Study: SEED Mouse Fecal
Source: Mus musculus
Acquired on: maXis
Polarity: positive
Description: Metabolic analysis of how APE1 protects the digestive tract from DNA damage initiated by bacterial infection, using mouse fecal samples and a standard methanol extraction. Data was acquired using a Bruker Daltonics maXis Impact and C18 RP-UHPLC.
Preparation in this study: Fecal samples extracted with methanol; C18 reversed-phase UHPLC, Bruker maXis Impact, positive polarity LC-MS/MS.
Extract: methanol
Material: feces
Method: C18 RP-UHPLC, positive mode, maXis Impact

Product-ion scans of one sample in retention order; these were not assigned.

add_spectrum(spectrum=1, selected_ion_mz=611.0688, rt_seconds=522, peaks=[(87.045, 614), (117.091, 999), (123.041, 806), (137.056, 797), (175.131, 910), (181.082, 592), (197.078, 592), (329.154, 514), (353.195, 525), (389.245, 998), (437.231, 687), (447.286, 756), (469.287, 747), (563.369, 531)])

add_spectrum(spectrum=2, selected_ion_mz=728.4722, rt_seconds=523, peaks=[(117.091, 76), (123.041, 47), (137.056, 40), (157.122, 26), (175.131, 42), (181.083, 37), (197.076, 36), (209.078, 25), (233.174, 36), (255.117, 29), (369.182, 28), (389.240, 33), (447.291, 34), (728.470, 999)])

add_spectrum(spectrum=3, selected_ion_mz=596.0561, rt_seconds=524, peaks=[(87.044, 57), (115.075, 59), (117.090, 70), (123.041, 97), (133.085, 69), (175.131, 50), (181.081, 59), (211.091, 48), (223.092, 58), (237.107, 75), (295.149, 49), (389.247, 81), (505.327, 66), (596.048, 999)])

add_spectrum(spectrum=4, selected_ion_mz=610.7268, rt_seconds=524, peaks=[(115.075, 50), (117.091, 74), (123.041, 179), (137.057, 89), (181.082, 62), (193.083, 55), (195.098, 76), (197.076, 69), (209.077, 91), (211.090, 71), (237.108, 56), (253.105, 72), (323.142, 57), (610.723, 999)])

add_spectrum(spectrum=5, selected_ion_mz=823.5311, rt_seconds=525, peaks=[(117.090, 39), (133.084, 16), (157.122, 31), (175.132, 43), (186.121, 23), (197.076, 19), (209.079, 23), (233.171, 26), (389.248, 28), (447.293, 30), (505.333, 18), (563.370, 19), (811.500, 21), (823.529, 999)])

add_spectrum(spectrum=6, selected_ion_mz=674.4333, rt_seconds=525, peaks=[(87.044, 45), (89.059, 35), (115.075, 52), (117.090, 85), (123.041, 63), (133.085, 37), (137.056, 34), (175.131, 56), (177.113, 40), (197.075, 39), (255.118, 35), (670.946, 55), (671.446, 62), (674.430, 999)])

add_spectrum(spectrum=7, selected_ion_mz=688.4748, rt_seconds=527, peaks=[(117.090, 903), (123.040, 447), (157.122, 330), (175.131, 951), (233.173, 472), (313.195, 348), (331.205, 366), (389.247, 856), (447.289, 999), (505.327, 824), (506.331, 398), (563.370, 626), (621.409, 481), (679.450, 451)])

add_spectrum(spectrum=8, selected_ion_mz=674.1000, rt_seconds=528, peaks=[(99.081, 55), (108.086, 52), (115.075, 51), (117.090, 107), (123.041, 40), (137.057, 57), (157.121, 57), (175.131, 73), (177.111, 39), (181.084, 41), (197.077, 48), (209.076, 44), (670.945, 40), (674.094, 999)])

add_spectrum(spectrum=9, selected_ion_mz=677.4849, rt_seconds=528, peaks=[(87.043, 55), (99.080, 50), (108.085, 47), (115.075, 56), (117.090, 108), (157.120, 56), (175.132, 100), (569.305, 49), (674.094, 733), (674.429, 999), (674.764, 692), (675.097, 345), (675.429, 115), (675.505, 46)])

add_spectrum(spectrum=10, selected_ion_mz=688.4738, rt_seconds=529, peaks=[(117.090, 764), (157.121, 252), (175.131, 469), (313.194, 305), (329.154, 211), (331.205, 295), (389.246, 744), (447.287, 999), (448.290, 221), (505.326, 689), (506.333, 260), (563.370, 517), (621.408, 377), (679.448, 346)])

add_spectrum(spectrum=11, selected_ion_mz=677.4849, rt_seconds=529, peaks=[(87.043, 81), (99.080, 45), (108.084, 62), (115.074, 80), (117.090, 133), (137.105, 45), (157.122, 60), (175.131, 103), (233.171, 54), (674.094, 745), (674.430, 999), (674.762, 693), (675.099, 362), (675.433, 145)])

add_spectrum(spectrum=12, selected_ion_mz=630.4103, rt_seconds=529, peaks=[(117.091, 78), (123.041, 76), (133.085, 45), (137.056, 55), (175.131, 62), (197.077, 54), (209.075, 46), (237.106, 45), (255.117, 48), (329.155, 91), (389.247, 69), (447.287, 47), (627.713, 40), (630.402, 999)])

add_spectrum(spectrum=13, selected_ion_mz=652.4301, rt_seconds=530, peaks=[(115.075, 307), (117.090, 533), (123.040, 409), (133.084, 367), (389.245, 365), (447.285, 511), (481.249, 251), (505.329, 361), (621.411, 311), (649.403, 999), (649.740, 577), (650.071, 528), (650.403, 572), (650.906, 346)])

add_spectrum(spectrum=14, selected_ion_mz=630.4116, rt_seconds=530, peaks=[(115.074, 37), (117.090, 85), (123.040, 71), (133.086, 58), (137.056, 42), (175.131, 39), (181.082, 65), (195.100, 52), (209.075, 59), (329.154, 73), (389.245, 44), (495.267, 39), (627.377, 38), (630.404, 999)])

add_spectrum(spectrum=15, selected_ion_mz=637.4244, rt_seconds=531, peaks=[(87.044, 291), (89.060, 319), (117.090, 775), (123.041, 520), (175.131, 379), (389.247, 425), (437.231, 337), (447.286, 524), (505.331, 289), (611.354, 287), (621.411, 303), (634.731, 549), (635.065, 999), (635.399, 536)])

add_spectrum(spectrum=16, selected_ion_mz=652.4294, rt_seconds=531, peaks=[(117.090, 856), (123.040, 856), (133.085, 581), (175.130, 628), (197.077, 696), (295.150, 593), (389.244, 733), (447.286, 557), (505.326, 525), (649.409, 686), (649.739, 627), (650.408, 863), (650.653, 999), (650.904, 515)])

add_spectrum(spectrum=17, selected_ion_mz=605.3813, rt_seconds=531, peaks=[(87.045, 116), (117.090, 123), (123.041, 108), (133.085, 79), (175.134, 90), (193.082, 87), (197.077, 114), (209.078, 76), (255.119, 91), (329.155, 98), (389.243, 97), (447.284, 95), (603.449, 110), (605.379, 999)])

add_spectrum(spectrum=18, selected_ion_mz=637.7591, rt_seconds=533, peaks=[(117.091, 655), (123.041, 745), (137.056, 618), (157.120, 696), (175.133, 627), (195.098, 624), (197.076, 665), (329.153, 501), (389.248, 803), (447.288, 832), (505.324, 728), (611.358, 563), (635.065, 999), (635.398, 658)])

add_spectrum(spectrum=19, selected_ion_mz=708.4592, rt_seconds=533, peaks=[(87.044, 22), (115.075, 18), (117.090, 32), (123.041, 24), (133.086, 45), (144.077, 18), (157.121, 17), (175.132, 39), (177.112, 27), (648.757, 20), (705.431, 16), (706.454, 29), (706.958, 27), (708.454, 999)])

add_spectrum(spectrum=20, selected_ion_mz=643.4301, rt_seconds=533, peaks=[(117.090, 321), (123.041, 411), (181.082, 298), (195.096, 400), (209.077, 268), (237.109, 308), (341.154, 273), (389.246, 361), (447.290, 280), (639.737, 638), (639.906, 279), (640.074, 999), (640.405, 823), (640.742, 325)])

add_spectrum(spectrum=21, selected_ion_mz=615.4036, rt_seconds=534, peaks=[(87.045, 41), (89.059, 42), (117.091, 109), (123.040, 63), (133.086, 55), (137.057, 42), (175.132, 57), (181.082, 47), (329.154, 60), (393.206, 46), (447.288, 60), (505.328, 65), (567.334, 44), (615.398, 999)])

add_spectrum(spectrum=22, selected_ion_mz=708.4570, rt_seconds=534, peaks=[(99.081, 34), (115.075, 25), (117.090, 42), (123.041, 29), (133.086, 44), (137.057, 30), (157.122, 32), (175.132, 35), (177.112, 29), (197.078, 28), (255.119, 23), (329.157, 25), (648.758, 37), (708.456, 999)])

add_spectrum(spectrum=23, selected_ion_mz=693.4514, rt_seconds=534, peaks=[(89.060, 25), (108.086, 22), (115.075, 32), (117.090, 54), (123.042, 32), (133.085, 59), (175.132, 39), (177.111, 38), (197.079, 22), (209.078, 22), (233.174, 20), (634.091, 23), (667.417, 26), (693.446, 999)])

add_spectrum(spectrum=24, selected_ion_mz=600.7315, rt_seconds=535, peaks=[(89.060, 413), (117.092, 999), (123.042, 902), (133.086, 441), (137.059, 417), (157.121, 436), (175.133, 654), (181.083, 438), (223.092, 509), (329.154, 660), (349.182, 624), (389.252, 524), (447.288, 706), (505.332, 536)])

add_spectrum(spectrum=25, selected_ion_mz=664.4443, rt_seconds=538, peaks=[(99.080, 668), (115.075, 777), (117.090, 824), (123.042, 702), (133.085, 906), (137.056, 522), (175.132, 999), (177.114, 726), (181.083, 522), (193.083, 618), (329.156, 549), (447.287, 587), (609.398, 545), (661.419, 500)])

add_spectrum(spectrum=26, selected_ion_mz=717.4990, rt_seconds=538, peaks=[(115.075, 273), (117.091, 708), (175.132, 672), (233.173, 443), (313.196, 264), (331.207, 424), (371.237, 250), (389.249, 945), (447.289, 999), (505.332, 777), (506.337, 313), (563.372, 760), (621.412, 635), (679.459, 461)])

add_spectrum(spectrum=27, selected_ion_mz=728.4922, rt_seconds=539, peaks=[(99.080, 8), (115.076, 10), (117.091, 24), (123.041, 14), (157.124, 10), (175.132, 18), (389.249, 27), (447.289, 22), (505.333, 15), (563.373, 15), (621.412, 12), (679.449, 13), (725.116, 10), (728.491, 999)])

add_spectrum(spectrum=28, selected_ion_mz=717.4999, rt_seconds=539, peaks=[(117.091, 999), (157.121, 322), (175.132, 606), (186.123, 221), (233.174, 385), (313.197, 256), (331.208, 298), (389.249, 954), (447.288, 951), (448.292, 287), (505.331, 826), (563.373, 596), (621.414, 477), (679.455, 423)])

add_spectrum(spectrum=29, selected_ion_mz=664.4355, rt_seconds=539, peaks=[(89.060, 21), (115.076, 36), (117.091, 52), (123.042, 26), (133.086, 38), (175.132, 48), (177.111, 21), (341.158, 21), (447.290, 23), (481.259, 25), (495.267, 23), (563.370, 23), (655.383, 24), (664.429, 999)])

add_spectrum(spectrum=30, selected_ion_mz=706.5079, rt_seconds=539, peaks=[(87.044, 150), (99.081, 109), (108.085, 175), (115.075, 215), (117.091, 290), (137.057, 78), (157.122, 120), (175.133, 218), (233.173, 121), (702.777, 312), (703.112, 999), (703.446, 846), (703.780, 374), (704.116, 168)])

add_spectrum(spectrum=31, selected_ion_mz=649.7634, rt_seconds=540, peaks=[(87.045, 37), (89.059, 33), (99.080, 26), (117.091, 68), (123.040, 27), (133.087, 55), (157.122, 29), (175.132, 31), (177.111, 35), (233.175, 29), (329.156, 46), (447.289, 25), (647.450, 29), (649.755, 999)])

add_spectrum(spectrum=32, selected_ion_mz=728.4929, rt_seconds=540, peaks=[(99.081, 10), (115.075, 11), (117.091, 27), (123.041, 12), (157.121, 10), (175.133, 16), (195.098, 11), (389.250, 22), (447.290, 27), (505.330, 19), (563.373, 18), (621.418, 14), (726.783, 11), (728.492, 999)])

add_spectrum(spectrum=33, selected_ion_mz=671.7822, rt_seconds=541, peaks=[(117.091, 999), (123.041, 662), (133.086, 453), (175.133, 793), (195.099, 516), (233.176, 477), (329.155, 435), (389.248, 699), (447.287, 897), (481.259, 507), (505.335, 756), (655.382, 435), (668.753, 458), (669.418, 624)])

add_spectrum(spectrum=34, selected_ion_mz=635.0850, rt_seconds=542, peaks=[(87.044, 42), (89.060, 37), (115.076, 34), (117.091, 71), (133.086, 39), (175.133, 49), (389.241, 35), (393.206, 35), (447.285, 43), (505.331, 42), (563.371, 44), (632.147, 70), (632.399, 45), (635.077, 999)])

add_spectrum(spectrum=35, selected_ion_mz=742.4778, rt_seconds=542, peaks=[(89.060, 22), (99.080, 16), (115.075, 20), (117.091, 22), (123.042, 21), (133.086, 28), (137.058, 17), (175.131, 26), (177.113, 15), (683.118, 17), (683.444, 17), (688.103, 16), (688.436, 19), (742.477, 999)])

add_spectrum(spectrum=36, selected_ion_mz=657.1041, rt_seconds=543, peaks=[(115.074, 358), (117.090, 718), (133.084, 435), (175.130, 496), (313.197, 426), (389.250, 544), (437.229, 444), (447.293, 597), (505.329, 491), (563.373, 422), (653.913, 500), (654.078, 439), (654.159, 685), (654.409, 999)])

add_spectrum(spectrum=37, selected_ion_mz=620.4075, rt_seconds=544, peaks=[(117.090, 69), (289.938, 57), (331.950, 99), (351.955, 79), (393.965, 175), (413.971, 116), (415.966, 119), (455.981, 156), (475.985, 223), (477.982, 357), (539.997, 859), (540.997, 121), (558.008, 308), (620.398, 999)])

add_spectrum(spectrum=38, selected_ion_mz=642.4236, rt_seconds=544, peaks=[(115.074, 424), (117.090, 855), (123.041, 773), (133.084, 445), (175.130, 588), (197.075, 551), (389.247, 729), (393.207, 706), (411.239, 450), (447.283, 999), (505.325, 670), (563.372, 473), (639.394, 898), (640.401, 548)])

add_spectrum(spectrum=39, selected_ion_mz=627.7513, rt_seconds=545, peaks=[(117.091, 689), (123.041, 474), (133.085, 410), (175.131, 417), (255.117, 361), (331.204, 327), (389.240, 900), (447.283, 999), (505.324, 759), (563.362, 435), (621.410, 329), (624.720, 463), (625.056, 499), (625.389, 449)])

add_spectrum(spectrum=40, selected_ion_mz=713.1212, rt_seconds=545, peaks=[(89.060, 11), (99.080, 18), (115.074, 12), (117.090, 26), (123.039, 15), (133.084, 24), (144.075, 13), (157.120, 13), (175.131, 24), (197.075, 12), (447.282, 11), (563.362, 11), (711.433, 16), (713.119, 999)])

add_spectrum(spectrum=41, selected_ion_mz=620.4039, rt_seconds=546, peaks=[(289.937, 55), (331.949, 95), (351.956, 72), (393.964, 199), (413.968, 135), (415.967, 141), (447.284, 53), (455.980, 159), (475.984, 193), (477.980, 313), (539.995, 812), (540.998, 106), (558.006, 262), (620.396, 999)])

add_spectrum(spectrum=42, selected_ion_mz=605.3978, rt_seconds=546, peaks=[(87.043, 460), (99.079, 479), (117.089, 999), (123.040, 593), (133.083, 484), (137.057, 415), (175.131, 825), (363.192, 517), (389.243, 460), (447.280, 567), (505.333, 425), (537.315, 469), (563.369, 400), (595.353, 600)])

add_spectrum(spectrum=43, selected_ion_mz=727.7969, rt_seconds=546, peaks=[(117.089, 49), (123.040, 34), (133.084, 29), (137.056, 18), (144.075, 19), (157.120, 35), (166.086, 21), (175.130, 45), (177.110, 23), (237.108, 21), (389.243, 26), (447.284, 24), (713.119, 21), (727.793, 999)])

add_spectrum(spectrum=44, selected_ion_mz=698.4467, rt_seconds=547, peaks=[(89.059, 20), (99.079, 19), (115.075, 14), (117.089, 34), (123.040, 16), (133.084, 30), (137.055, 14), (157.120, 18), (175.130, 23), (177.110, 14), (181.081, 17), (237.105, 14), (695.440, 14), (698.444, 999)])

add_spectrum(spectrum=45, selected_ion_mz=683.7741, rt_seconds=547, peaks=[(87.043, 14), (89.059, 22), (115.073, 24), (117.089, 30), (123.041, 18), (133.085, 33), (157.119, 20), (175.129, 25), (177.109, 23), (181.080, 14), (209.075, 19), (419.254, 15), (447.279, 14), (683.769, 999)])

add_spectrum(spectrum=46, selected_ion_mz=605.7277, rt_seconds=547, peaks=[(117.089, 36), (123.040, 33), (133.085, 37), (175.130, 26), (197.076, 25), (313.193, 20), (389.242, 34), (447.287, 39), (479.273, 25), (493.284, 20), (505.323, 29), (537.313, 20), (563.363, 24), (605.722, 999)])

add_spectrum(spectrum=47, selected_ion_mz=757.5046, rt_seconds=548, peaks=[(115.074, 12), (117.090, 32), (157.120, 13), (175.130, 26), (233.172, 15), (389.244, 19), (447.283, 26), (505.325, 14), (563.364, 12), (621.407, 14), (698.111, 13), (698.443, 15), (698.778, 12), (757.502, 999)])

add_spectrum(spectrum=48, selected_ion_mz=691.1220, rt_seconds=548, peaks=[(89.058, 330), (117.089, 557), (123.040, 243), (133.084, 390), (157.120, 269), (175.129, 490), (177.110, 287), (447.287, 277), (505.324, 243), (629.078, 222), (688.091, 855), (688.426, 999), (688.759, 559), (689.097, 397)])

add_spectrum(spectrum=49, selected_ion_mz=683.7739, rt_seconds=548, peaks=[(87.044, 18), (89.059, 23), (99.080, 20), (115.074, 16), (117.089, 39), (123.040, 14), (133.084, 23), (157.121, 21), (175.131, 23), (181.082, 20), (197.076, 13), (447.285, 14), (505.322, 16), (683.770, 999)])

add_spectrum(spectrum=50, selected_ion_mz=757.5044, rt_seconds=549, peaks=[(115.074, 9), (117.089, 22), (133.085, 9), (157.101, 9), (157.119, 10), (175.131, 18), (389.244, 17), (447.284, 20), (505.326, 16), (563.365, 13), (621.407, 14), (679.448, 11), (698.444, 10), (757.503, 999)])

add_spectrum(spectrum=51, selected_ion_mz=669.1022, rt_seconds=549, peaks=[(87.044, 25), (99.080, 15), (115.074, 20), (117.090, 48), (133.085, 32), (137.055, 20), (175.130, 26), (177.109, 21), (181.081, 18), (233.172, 15), (389.242, 15), (666.408, 21), (667.403, 15), (669.095, 999)])

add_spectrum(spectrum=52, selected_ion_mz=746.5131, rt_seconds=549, peaks=[(117.090, 759), (157.102, 260), (175.131, 781), (233.172, 371), (313.193, 283), (389.244, 727), (447.286, 999), (448.289, 252), (505.326, 666), (506.330, 256), (563.366, 546), (621.406, 577), (679.451, 434), (737.486, 393)])

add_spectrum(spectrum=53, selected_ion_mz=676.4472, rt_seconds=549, peaks=[(87.043, 255), (99.079, 312), (117.090, 619), (123.040, 268), (133.084, 488), (137.056, 322), (175.130, 460), (255.118, 232), (447.284, 312), (505.323, 309), (673.420, 999), (673.755, 799), (674.087, 543), (674.422, 315)])

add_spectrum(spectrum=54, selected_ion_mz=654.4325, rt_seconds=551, peaks=[(87.044, 21), (89.059, 20), (99.079, 23), (115.074, 35), (117.090, 36), (123.041, 30), (133.085, 32), (157.121, 23), (175.131, 34), (209.079, 19), (233.172, 21), (237.107, 22), (651.409, 22), (654.423, 999)])

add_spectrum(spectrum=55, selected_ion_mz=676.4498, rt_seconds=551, peaks=[(117.090, 999), (133.085, 568), (157.121, 384), (175.132, 567), (389.244, 694), (437.231, 428), (447.286, 630), (462.276, 435), (505.327, 551), (563.370, 504), (621.412, 387), (669.398, 493), (673.416, 513), (673.757, 508)])

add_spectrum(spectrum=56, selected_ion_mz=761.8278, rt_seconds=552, peaks=[(89.059, 17), (117.091, 30), (123.043, 18), (133.086, 27), (157.123, 17), (175.132, 20), (177.111, 18), (233.175, 15), (707.460, 18), (758.014, 259), (758.515, 362), (759.017, 168), (759.516, 52), (761.826, 999)])

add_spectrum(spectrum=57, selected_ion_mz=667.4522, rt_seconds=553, peaks=[(117.091, 433), (123.042, 193), (157.121, 203), (175.132, 261), (389.249, 291), (393.205, 197), (437.235, 225), (447.288, 339), (505.327, 321), (563.373, 212), (663.760, 676), (664.095, 999), (664.426, 915), (664.763, 277)])

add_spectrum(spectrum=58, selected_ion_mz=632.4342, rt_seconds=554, peaks=[(87.045, 317), (89.059, 311), (99.080, 308), (115.075, 497), (117.092, 811), (123.041, 310), (133.086, 533), (175.133, 667), (329.158, 461), (389.249, 459), (447.292, 508), (629.406, 999), (629.737, 754), (630.073, 478)])

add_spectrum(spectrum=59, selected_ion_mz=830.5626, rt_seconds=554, peaks=[(99.082, 14), (117.092, 20), (123.042, 18), (157.121, 12), (175.133, 20), (233.176, 12), (447.294, 13), (593.383, 13), (770.826, 13), (771.159, 14), (771.487, 16), (776.167, 12), (776.507, 18), (830.561, 999)])

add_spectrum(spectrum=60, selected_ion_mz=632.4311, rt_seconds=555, peaks=[(89.061, 509), (99.081, 493), (117.091, 754), (133.086, 587), (175.132, 874), (329.157, 524), (363.200, 553), (389.249, 999), (447.289, 801), (505.333, 624), (563.377, 467), (629.402, 449), (629.738, 693), (630.075, 493)])

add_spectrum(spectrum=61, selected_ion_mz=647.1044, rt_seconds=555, peaks=[(117.092, 818), (123.043, 423), (175.135, 635), (329.154, 423), (349.182, 622), (389.245, 999), (447.286, 966), (476.294, 473), (505.331, 709), (563.372, 702), (621.412, 563), (644.078, 489), (644.415, 448), (645.500, 496)])

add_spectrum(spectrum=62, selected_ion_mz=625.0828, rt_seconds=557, peaks=[(331.953, 14), (351.959, 12), (393.970, 26), (413.975, 17), (415.970, 20), (455.987, 27), (475.993, 27), (477.987, 48), (540.004, 130), (541.004, 15), (558.013, 42), (622.025, 999), (623.028, 188), (625.077, 232)])

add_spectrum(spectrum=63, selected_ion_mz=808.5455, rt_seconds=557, peaks=[(117.091, 30), (133.085, 16), (157.123, 11), (175.133, 23), (186.124, 11), (389.250, 14), (447.290, 18), (505.331, 12), (621.416, 13), (665.440, 15), (756.484, 11), (805.184, 12), (805.513, 11), (808.547, 999)])

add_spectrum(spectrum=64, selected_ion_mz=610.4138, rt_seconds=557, peaks=[(87.045, 602), (99.081, 672), (108.086, 546), (117.091, 958), (123.041, 542), (133.086, 565), (175.132, 999), (181.082, 583), (377.214, 674), (389.253, 754), (447.292, 981), (505.331, 703), (551.338, 580), (563.371, 618)])

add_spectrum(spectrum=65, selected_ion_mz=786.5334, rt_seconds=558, peaks=[(117.091, 23), (175.132, 18), (186.123, 11), (233.174, 12), (389.249, 15), (447.289, 20), (505.329, 18), (563.373, 16), (621.413, 15), (679.455, 13), (732.142, 14), (732.477, 13), (732.808, 11), (786.533, 999)])

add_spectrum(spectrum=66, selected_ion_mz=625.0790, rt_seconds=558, peaks=[(331.953, 15), (351.958, 10), (393.968, 29), (413.975, 15), (415.971, 17), (455.984, 23), (475.991, 27), (477.987, 44), (540.002, 118), (541.004, 19), (558.012, 37), (622.025, 999), (623.028, 174), (625.077, 171)])

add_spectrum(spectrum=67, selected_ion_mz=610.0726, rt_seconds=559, peaks=[(87.044, 23), (99.081, 27), (115.076, 21), (117.090, 39), (123.042, 24), (137.058, 21), (175.132, 34), (181.084, 22), (389.246, 44), (435.254, 22), (447.290, 34), (505.331, 37), (563.370, 22), (610.067, 999)])

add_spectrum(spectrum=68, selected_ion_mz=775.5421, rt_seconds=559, peaks=[(117.091, 878), (175.132, 794), (186.123, 249), (233.174, 335), (331.208, 261), (389.249, 711), (447.290, 999), (505.331, 752), (563.373, 634), (621.413, 544), (679.453, 486), (717.467, 273), (717.800, 315), (737.497, 395)])

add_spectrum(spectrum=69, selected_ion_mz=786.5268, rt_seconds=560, peaks=[(117.090, 17), (157.101, 7), (157.120, 7), (175.131, 15), (233.172, 8), (331.205, 7), (389.246, 17), (447.288, 19), (505.325, 18), (563.368, 17), (621.408, 15), (679.451, 11), (737.490, 11), (786.526, 999)])

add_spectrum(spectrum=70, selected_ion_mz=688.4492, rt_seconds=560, peaks=[(87.044, 16), (99.079, 15), (115.074, 15), (117.090, 38), (123.041, 13), (133.085, 21), (157.120, 19), (175.130, 27), (177.111, 15), (233.172, 20), (329.155, 12), (447.286, 16), (505.326, 14), (688.443, 999)])

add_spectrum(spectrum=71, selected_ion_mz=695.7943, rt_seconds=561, peaks=[(115.075, 437), (117.090, 999), (133.085, 484), (175.131, 846), (389.246, 452), (437.230, 426), (447.285, 704), (491.296, 505), (505.326, 535), (563.367, 508), (621.408, 506), (673.432, 404), (693.107, 403), (694.183, 471)])

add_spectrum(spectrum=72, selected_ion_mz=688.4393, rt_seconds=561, peaks=[(89.058, 18), (99.078, 15), (115.073, 22), (117.088, 36), (133.084, 16), (157.118, 19), (175.128, 24), (233.169, 14), (389.238, 16), (447.278, 23), (505.319, 18), (563.357, 21), (621.403, 14), (688.435, 999)])

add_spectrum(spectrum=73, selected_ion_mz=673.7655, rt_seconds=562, peaks=[(87.043, 14), (99.079, 18), (115.073, 21), (117.089, 46), (133.082, 21), (157.118, 19), (175.128, 25), (177.109, 16), (447.277, 16), (505.318, 18), (621.399, 15), (671.911, 65), (672.161, 101), (673.760, 999)])

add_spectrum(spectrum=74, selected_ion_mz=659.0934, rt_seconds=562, peaks=[(87.043, 25), (99.078, 20), (115.072, 31), (117.089, 48), (123.039, 24), (133.083, 35), (157.118, 31), (175.129, 44), (233.168, 24), (349.173, 19), (447.279, 21), (465.255, 19), (657.488, 18), (659.085, 999)])

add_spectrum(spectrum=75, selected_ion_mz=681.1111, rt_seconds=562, peaks=[(115.073, 516), (117.089, 999), (133.084, 483), (175.128, 772), (389.240, 766), (393.199, 619), (440.255, 529), (447.278, 927), (498.295, 481), (505.316, 648), (621.401, 603), (678.084, 578), (678.754, 523), (679.433, 526)])

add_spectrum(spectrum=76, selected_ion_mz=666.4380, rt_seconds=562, peaks=[(99.078, 396), (117.088, 999), (133.083, 331), (157.118, 382), (175.128, 829), (233.169, 361), (349.177, 422), (359.022, 340), (389.236, 473), (447.275, 505), (505.314, 476), (563.351, 400), (663.409, 562), (663.745, 342)])

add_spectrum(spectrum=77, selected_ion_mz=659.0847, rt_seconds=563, peaks=[(87.041, 23), (89.058, 16), (99.078, 20), (115.072, 20), (117.087, 51), (133.082, 23), (157.117, 19), (175.127, 34), (349.173, 18), (389.237, 18), (447.274, 22), (581.327, 15), (639.375, 16), (659.078, 999)])

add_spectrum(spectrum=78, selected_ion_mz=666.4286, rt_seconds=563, peaks=[(115.072, 333), (117.087, 999), (133.082, 426), (175.127, 641), (349.171, 506), (359.016, 370), (389.234, 725), (407.209, 350), (447.272, 740), (505.309, 624), (563.350, 407), (621.391, 488), (663.404, 404), (663.738, 372)])

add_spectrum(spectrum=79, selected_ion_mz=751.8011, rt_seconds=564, peaks=[(87.041, 7), (89.058, 11), (99.077, 11), (115.072, 14), (117.087, 25), (133.082, 19), (144.073, 8), (157.117, 14), (175.127, 20), (177.106, 9), (447.265, 8), (697.415, 15), (697.760, 12), (751.799, 999)])

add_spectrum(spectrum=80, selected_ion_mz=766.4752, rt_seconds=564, peaks=[(87.042, 12), (99.077, 11), (115.072, 24), (117.087, 37), (133.082, 29), (157.118, 14), (175.126, 24), (177.105, 15), (233.167, 9), (712.099, 12), (712.429, 11), (751.466, 11), (751.797, 9), (766.474, 999)])

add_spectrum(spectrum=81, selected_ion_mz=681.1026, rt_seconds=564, peaks=[(117.088, 641), (175.127, 830), (389.236, 631), (393.197, 480), (440.250, 668), (447.276, 999), (505.319, 707), (563.356, 580), (621.395, 553), (659.080, 643), (677.741, 627), (678.073, 677), (678.412, 536), (679.427, 782)])

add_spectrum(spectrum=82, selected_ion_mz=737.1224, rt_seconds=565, peaks=[(87.042, 13), (89.056, 14), (99.076, 15), (115.071, 13), (117.086, 32), (133.080, 26), (157.116, 12), (175.125, 25), (177.105, 13), (233.165, 11), (349.168, 9), (682.742, 10), (711.417, 10), (737.119, 999)])

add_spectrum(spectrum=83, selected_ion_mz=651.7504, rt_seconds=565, peaks=[(87.041, 149), (117.086, 361), (133.081, 246), (175.126, 202), (233.165, 158), (389.233, 227), (425.242, 164), (447.272, 295), (454.263, 144), (505.313, 176), (563.353, 158), (649.060, 156), (649.888, 800), (650.137, 999)])

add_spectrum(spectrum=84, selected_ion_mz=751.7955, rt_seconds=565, peaks=[(87.042, 10), (99.076, 15), (115.071, 10), (117.087, 24), (133.082, 20), (144.072, 10), (157.117, 13), (175.126, 18), (177.105, 11), (233.164, 11), (419.237, 9), (697.412, 11), (737.458, 10), (751.793, 999)])

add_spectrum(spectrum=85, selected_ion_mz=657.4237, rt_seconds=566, peaks=[(87.041, 268), (115.071, 255), (117.087, 517), (175.126, 335), (389.234, 396), (447.273, 525), (505.313, 413), (563.349, 349), (621.388, 301), (653.378, 251), (653.732, 429), (654.065, 999), (654.401, 560), (654.735, 270)])

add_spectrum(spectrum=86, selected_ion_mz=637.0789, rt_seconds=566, peaks=[(115.070, 367), (117.086, 999), (133.080, 348), (175.126, 498), (177.107, 280), (377.201, 320), (389.233, 474), (432.250, 305), (435.237, 284), (447.272, 466), (461.268, 341), (490.290, 314), (505.314, 466), (634.385, 311)])

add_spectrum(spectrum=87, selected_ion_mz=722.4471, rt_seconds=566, peaks=[(87.041, 14), (89.056, 14), (99.077, 19), (115.072, 13), (117.087, 29), (133.081, 19), (157.116, 17), (175.126, 19), (177.105, 11), (719.427, 23), (719.678, 23), (719.928, 26), (720.178, 16), (722.444, 999)])

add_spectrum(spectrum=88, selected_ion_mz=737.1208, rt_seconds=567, peaks=[(89.057, 10), (99.077, 13), (115.072, 10), (117.087, 23), (133.081, 24), (144.071, 10), (157.115, 14), (175.125, 20), (177.106, 12), (233.165, 10), (447.271, 9), (621.380, 9), (722.111, 8), (737.119, 999)])

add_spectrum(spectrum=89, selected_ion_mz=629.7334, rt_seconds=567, peaks=[(89.057, 125), (99.076, 123), (115.071, 127), (117.086, 354), (133.081, 149), (157.116, 168), (175.126, 217), (233.164, 151), (389.235, 208), (435.235, 192), (447.271, 225), (505.311, 175), (627.875, 932), (628.124, 999)])

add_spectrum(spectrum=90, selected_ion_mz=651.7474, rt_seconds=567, peaks=[(115.071, 351), (117.087, 646), (133.080, 344), (157.116, 345), (175.126, 479), (363.183, 321), (389.232, 707), (425.243, 378), (447.273, 661), (483.281, 344), (505.313, 501), (563.350, 397), (649.886, 882), (650.139, 999)])

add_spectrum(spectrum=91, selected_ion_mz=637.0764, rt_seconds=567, peaks=[(117.086, 956), (133.080, 684), (175.125, 693), (313.185, 434), (377.199, 552), (389.234, 901), (432.250, 579), (435.237, 485), (447.275, 999), (490.289, 546), (505.313, 629), (563.352, 461), (621.392, 492), (634.383, 504)])
